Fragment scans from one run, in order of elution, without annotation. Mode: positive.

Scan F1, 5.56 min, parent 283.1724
#1 100.067,0.607
#2 105.071,0.584
#3 106.058,0.831
#4 122.067,0.562
#5 130.062,0.742
#6 144.102,0.753
#7 263.120,0.652
#8 265.086,0.663
#9 267.119,1.000
#10 281.116,0.877

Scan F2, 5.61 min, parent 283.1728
#1 105.041,0.294
#2 107.000,0.294
#3 108.041,0.274
#4 118.056,0.412
#5 122.060,0.562
#6 138.131,0.261
#7 139.116,0.333
#8 169.084,0.307
#9 265.094,0.281
#10 281.101,1.000

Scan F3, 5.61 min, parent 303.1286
#1 91.048,0.062
#2 98.051,0.076
#3 107.047,0.129
#4 123.078,0.303
#5 261.130,0.144
#6 262.137,0.062
#7 268.106,0.065
#8 285.122,1.000
#9 286.124,0.177
#10 287.132,0.081

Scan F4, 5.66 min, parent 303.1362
#1 106.059,0.094
#2 123.074,0.177
#3 143.082,0.070
#4 146.049,0.051
#5 260.098,0.054
#6 261.120,0.087
#7 284.140,0.056
#8 285.120,1.000
#9 286.121,0.643
#10 303.137,0.719

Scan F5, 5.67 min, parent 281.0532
#1 105.070,0.082
#2 108.046,0.117
#3 109.077,0.077
#4 122.072,0.256
#5 123.073,1.000
#6 139.038,0.073
#7 147.094,0.102
#8 264.085,0.088
#9 279.081,0.125
#10 281.057,0.707

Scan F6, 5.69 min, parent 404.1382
#1 107.048,0.074
#2 252.069,0.065
#3 270.074,0.440
#4 288.083,1.000
#5 315.029,0.094
#6 333.053,0.149
#7 361.055,0.069
#8 385.186,0.368
#9 386.186,0.135
#10 402.164,0.063

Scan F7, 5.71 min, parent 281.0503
#1 106.068,0.119
#2 107.049,0.069
#3 122.069,0.255
#4 123.075,1.000
#5 124.078,0.099
#6 147.095,0.099
#7 190.041,0.071
#8 265.089,0.071
#9 279.101,0.102
#10 281.054,0.959

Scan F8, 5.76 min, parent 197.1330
#1 98.049,0.502
#2 100.070,1.000
#3 105.066,0.132
#4 106.055,0.163
#5 110.094,0.188
#6 112.026,0.149
#7 124.110,0.560
#8 125.074,0.126
#9 141.136,0.169
#10 169.127,0.153

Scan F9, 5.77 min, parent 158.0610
#1 92.047,0.354
#2 102.039,0.361
#3 118.067,1.000
#4 119.059,0.109
#5 129.056,0.292
#6 130.058,0.837
#7 139.084,0.381
#8 144.051,0.061

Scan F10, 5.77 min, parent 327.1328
#1 96.072,0.026
#2 104.044,0.027
#3 107.043,0.044
#4 110.064,0.025
#5 120.043,0.026
#6 130.065,0.028
#7 132.041,0.022
#8 146.059,0.024
#9 325.169,0.041
#10 327.134,1.000

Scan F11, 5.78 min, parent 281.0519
#1 107.015,0.052
#2 108.052,0.158
#3 119.971,0.063
#4 122.069,0.427
#5 123.076,1.000
#6 124.074,0.080
#7 130.064,0.078
#8 262.123,0.069
#9 263.095,0.068
#10 279.126,0.060

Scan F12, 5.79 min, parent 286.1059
#1 102.042,0.028
#2 103.054,0.106
#3 107.040,0.022
#4 111.036,0.024
#5 115.051,0.028
#6 128.043,0.034
#7 130.063,1.000
#8 131.066,0.102
#9 158.060,0.199
#10 269.085,0.022

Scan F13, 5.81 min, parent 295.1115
#1 91.052,0.285
#2 103.054,1.000
#3 108.051,0.130
#4 117.055,0.225
#5 120.073,0.367
#6 123.078,0.155
#7 128.053,0.162
#8 130.063,0.431
#9 275.142,0.111
#10 293.114,0.175

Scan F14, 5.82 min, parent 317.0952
#1 96.082,0.106
#2 102.085,0.263
#3 107.052,0.139
#4 118.058,0.161
#5 130.063,0.120
#6 254.100,0.128
#7 273.116,0.116
#8 297.091,0.116
#9 301.129,0.323
#10 315.133,1.000

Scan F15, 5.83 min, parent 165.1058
#1 103.046,0.277
#2 104.044,0.172
#3 105.065,1.000
#4 106.995,0.161
#5 107.057,0.356
#6 121.064,0.292
#7 122.091,0.202
#8 124.070,0.169
#9 132.062,0.169
#10 147.085,0.180

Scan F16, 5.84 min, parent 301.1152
#1 115.056,0.075
#2 130.062,0.362
#3 131.064,0.106
#4 136.054,0.093
#5 159.081,0.094
#6 281.143,0.089
#7 282.158,0.075
#8 284.102,0.510
#9 285.122,1.000
#10 299.143,0.083

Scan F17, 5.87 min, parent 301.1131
#1 115.074,0.058
#2 130.068,0.558
#3 131.063,0.119
#4 169.075,0.059
#5 195.103,0.080
#6 263.138,0.158
#7 267.114,0.055
#8 283.099,0.054
#9 284.109,0.259
#10 285.122,1.000

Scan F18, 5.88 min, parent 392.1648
#1 121.027,0.059
#2 130.059,0.211
#3 303.119,0.116
#4 356.137,0.074
#5 357.162,0.067
#6 365.971,0.065
#7 374.151,0.074
#8 375.149,0.112
#9 377.341,0.067
#10 392.168,1.000

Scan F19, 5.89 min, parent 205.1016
#1 91.051,0.350
#2 102.042,0.179
#3 103.052,0.875
#4 114.043,0.186
#5 117.051,0.162
#6 118.055,0.158
#7 120.078,1.000
#8 121.092,0.119
#9 131.055,0.135
#10 132.074,0.185

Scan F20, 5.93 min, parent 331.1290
#1 112.072,0.006
#2 115.054,0.017
#3 119.081,0.006
#4 169.071,0.031
#5 170.080,0.009
#6 313.116,0.261
#7 314.118,0.056
#8 315.138,0.018
#9 329.115,0.016
#10 331.127,1.000

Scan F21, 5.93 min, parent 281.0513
#1 108.051,0.103
#2 110.058,0.085
#3 120.071,0.052
#4 122.072,0.353
#5 123.077,0.562
#6 124.076,0.069
#7 130.064,0.050
#8 147.086,0.099
#9 265.091,0.094
#10 281.050,1.000

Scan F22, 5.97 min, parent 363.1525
#1 268.110,0.054
#2 280.050,0.084
#3 281.075,0.108
#4 296.094,0.059
#5 301.155,0.154
#6 317.102,0.073
#7 345.129,0.081
#8 347.131,0.077
#9 361.178,0.140
#10 363.154,1.000

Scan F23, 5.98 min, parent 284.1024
#1 120.075,0.379
#2 123.071,0.639
#3 131.055,0.361
#4 148.070,0.290
#5 164.075,0.302
#6 169.090,0.385
#7 170.080,0.379
#8 255.117,0.355
#9 266.132,0.349
#10 282.129,1.000

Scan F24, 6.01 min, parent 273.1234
#1 105.044,0.226
#2 115.049,0.310
#3 118.058,0.235
#4 122.081,0.438
#5 123.075,0.394
#6 155.060,0.239
#7 182.082,0.230
#8 255.115,1.000
#9 256.111,0.261
#10 271.118,0.814

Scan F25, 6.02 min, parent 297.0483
#1 112.070,0.544
#2 117.060,0.675
#3 124.064,0.658
#4 131.070,0.921
#5 132.041,0.614
#6 181.099,0.561
#7 253.081,0.623
#8 266.129,0.737
#9 281.101,1.000
#10 295.120,0.666

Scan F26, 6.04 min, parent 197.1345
#1 98.054,1.000
#2 99.055,0.086
#3 100.071,0.191
#4 109.087,0.103
#5 122.067,0.118
#6 124.108,0.359
#7 135.086,0.088
#8 141.139,0.096
#9 154.070,0.127
#10 169.136,0.084

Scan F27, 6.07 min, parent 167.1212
#1 106.975,0.162
#2 107.066,0.182
#3 108.069,0.323
#4 109.073,0.525
#5 110.073,0.535
#6 122.076,0.434
#7 123.095,1.000
#8 125.065,0.313
#9 133.070,0.465
#10 144.013,0.131

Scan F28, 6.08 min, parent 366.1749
#1 100.976,0.065
#2 105.067,0.068
#3 111.037,0.075
#4 310.119,0.063
#5 327.064,0.281
#6 347.125,0.099
#7 348.149,0.155
#8 364.153,0.158
#9 364.270,0.067
#10 366.173,1.000

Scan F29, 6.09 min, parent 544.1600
#1 296.085,0.724
#2 316.129,0.593
#3 317.104,0.724
#4 344.140,0.512
#5 363.069,0.659
#6 454.129,1.000
#7 455.137,0.634
#8 495.141,0.895
#9 528.157,0.537
#10 529.214,0.569

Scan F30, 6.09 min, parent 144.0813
#1 89.948,0.095
#2 98.016,0.119
#3 113.029,1.000
#4 114.025,0.476
#5 115.049,0.238

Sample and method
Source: Bacteria (unidentified marine isolate)
MS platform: micrOTOF-Q II
Insecticidal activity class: C
Method: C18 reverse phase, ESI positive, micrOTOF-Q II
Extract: ethyl acetate
Medium: A1 liquid medium
Material: bacterial culture extract
Data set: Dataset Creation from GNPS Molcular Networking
